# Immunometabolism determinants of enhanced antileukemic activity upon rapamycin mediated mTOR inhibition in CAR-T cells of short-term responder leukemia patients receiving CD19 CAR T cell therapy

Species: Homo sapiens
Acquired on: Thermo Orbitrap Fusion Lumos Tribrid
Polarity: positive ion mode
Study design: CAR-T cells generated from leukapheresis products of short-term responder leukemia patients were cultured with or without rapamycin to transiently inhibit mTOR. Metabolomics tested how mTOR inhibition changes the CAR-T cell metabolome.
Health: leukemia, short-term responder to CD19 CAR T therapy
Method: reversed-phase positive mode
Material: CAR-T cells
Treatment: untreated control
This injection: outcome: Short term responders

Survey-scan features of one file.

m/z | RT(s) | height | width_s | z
748.5278 | 982 | 1.0e6 | 60 | -
525.2672 | 982 | 9.0e5 | 46 | -
399.1627 | 982 | 6.3e5 | 5 | -
502.2688 | 982 | 5.8e5 | 11 | -
363.1782 | 982 | 5.1e5 | 6 | -
587.5010 | 982 | 5.0e5 | 6 | -
353.1572 | 982 | 2.0e6 | 40 | -
453.2096 | 982 | 1.5e6 | 14 | -
511.3605 | 982 | 1.3e6 | 4 | -
395.1677 | 982 | 1.3e6 | 9 | -
611.1680 | 982 | 1.2e6 | 5 | -
593.1576 | 982 | 1.2e6 | 4 | -
577.1260 | 982 | 1.1e6 | 4 | -
635.1481 | 982 | 1.0e6 | 3 | -
469.2043 | 982 | 8.4e5 | 8 | -
487.2147 | 982 | 8.3e5 | 6 | -
612.1689 | 982 | 8.3e5 | 4 | -
543.2776 | 982 | 7.1e5 | 9 | -
442.2125 | 982 | 7.0e5 | 5 | -
509.2351 | 982 | 6.9e5 | 5 | -
351.1415 | 982 | 6.3e5 | 18 | -
518.2644 | 982 | 6.2e5 | 8 | -
571.2725 | 982 | 6.0e5 | 3 | -
419.2256 | 982 | 4.9e5 | 3 | -
357.1520 | 983 | 1.8e6 | 10 | -
485.2357 | 983 | 1.2e6 | 38 | -
299.0619 | 983 | 1.2e6 | 5 | -
453.2468 | 983 | 1.1e6 | 41 | -
419.1887 | 983 | 9.9e5 | 11 | -
535.2721 | 983 | 9.8e5 | 13 | -
281.0509 | 983 | 8.2e5 | 4 | -
373.0806 | 983 | 7.5e5 | 4 | -
483.2202 | 983 | 7.3e5 | 12 | -
513.2304 | 983 | 6.7e5 | 12 | -
471.2576 | 983 | 6.7e5 | 12 | -
451.2682 | 983 | 6.6e5 | 11 | -
460.2235 | 983 | 6.5e5 | 11 | -
519.2772 | 983 | 7.6e5 | 38 | -
585.2878 | 983 | 7.0e5 | 11 | -
379.2100 | 983 | 6.6e5 | 13 | -
321.1312 | 983 | 6.2e5 | 12 | -
343.2112 | 983 | 4.7e5 | 4 | -
397.2212 | 984 | 1.1e6 | 50 | -
569.2937 | 984 | 6.8e5 | 8 | -
487.2514 | 984 | 6.7e5 | 6 | -
194.1539 | 984 | 6.6e5 | 11 | -
365.2334 | 984 | 6.3e5 | 13 | -
423.2750 | 984 | 5.7e5 | 4 | -
122.1015 | 985 | 8.5e5 | 7 | -
598.5040 | 985 | 8.5e5 | 6 | -
225.1487 | 985 | 6.9e5 | 44 | -
318.2276 | 985 | 6.3e5 | 5 | -
456.2282 | 985 | 5.7e5 | 8 | -
281.1746 | 985 | 1.1e6 | 105 | -
778.2308 | 985 | 9.4e5 | 5 | -
301.1646 | 985 | 8.7e5 | 38 | -
297.2428 | 985 | 7.4e5 | 20 | -
681.4857 | 985 | 7.4e5 | 3 | -
496.5087 | 985 | 6.8e5 | 5 | -
283.1903 | 985 | 5.9e5 | 8 | -
612.5192 | 985 | 5.7e5 | 4 | -
526.4833 | 985 | 5.5e5 | 4 | -
511.2891 | 985 | 5.5e5 | 13 | -
510.2909 | 986 | 6.7e5 | 13 | -
520.3120 | 986 | 5.8e5 | 5 | -
704.2108 | 986 | 5.6e5 | 5 | -
503.4074 | 986 | 1.4e6 | 16 | -
366.2484 | 986 | 6.1e5 | 5 | -
682.4301 | 986 | 6.0e5 | 5 | -
505.4238 | 986 | 5.9e5 | 6 | -
433.4038 | 986 | 5.5e5 | 12 | -
469.2040 | 986 | 5.3e5 | 6 | -
805.5529 | 986 | 5.1e5 | 3 | -
504.2809 | 986 | 4.9e5 | 5 | -
498.4517 | 987 | 1.1e6 | 14 | -
479.4821 | 987 | 1.1e6 | 7 | -
481.4251 | 987 | 9.9e5 | 19 | -
524.4679 | 987 | 8.6e5 | 8 | -
376.1964 | 987 | 8.5e5 | 92 | -
127.0753 | 987 | 6.7e5 | 13 | -
547.4339 | 987 | 6.1e5 | 13 | -
950.6334 | 988 | 2.2e6 | 5 | 1
167.1066 | 988 | 1.5e6 | 108 | -
539.2829 | 988 | 1.0e6 | 40 | -
523.2883 | 988 | 8.9e5 | 44 | -
257.1383 | 988 | 7.6e5 | 3 | -
409.2578 | 988 | 7.4e5 | 33 | -
290.1965 | 988 | 6.9e5 | 28 | -
927.2553 | 988 | 6.7e5 | 4 | -
507.4406 | 988 | 6.3e5 | 6 | -
192.1018 | 988 | 4.9e5 | 4 | -
681.4271 | 988 | 1.4e6 | 6 | -
709.5158 | 988 | 7.8e5 | 6 | -
144.9855 | 988 | 4.8e5 | 3 | -
388.2545 | 988 | 4.3e5 | 5 | -
316.2120 | 989 | 9.8e5 | 14 | -
239.1490 | 989 | 7.6e5 | 12 | -
624.5919 | 989 | 7.3e5 | 12 | -
339.2893 | 989 | 6.8e5 | 8 | -
437.2531 | 989 | 6.4e5 | 11 | -
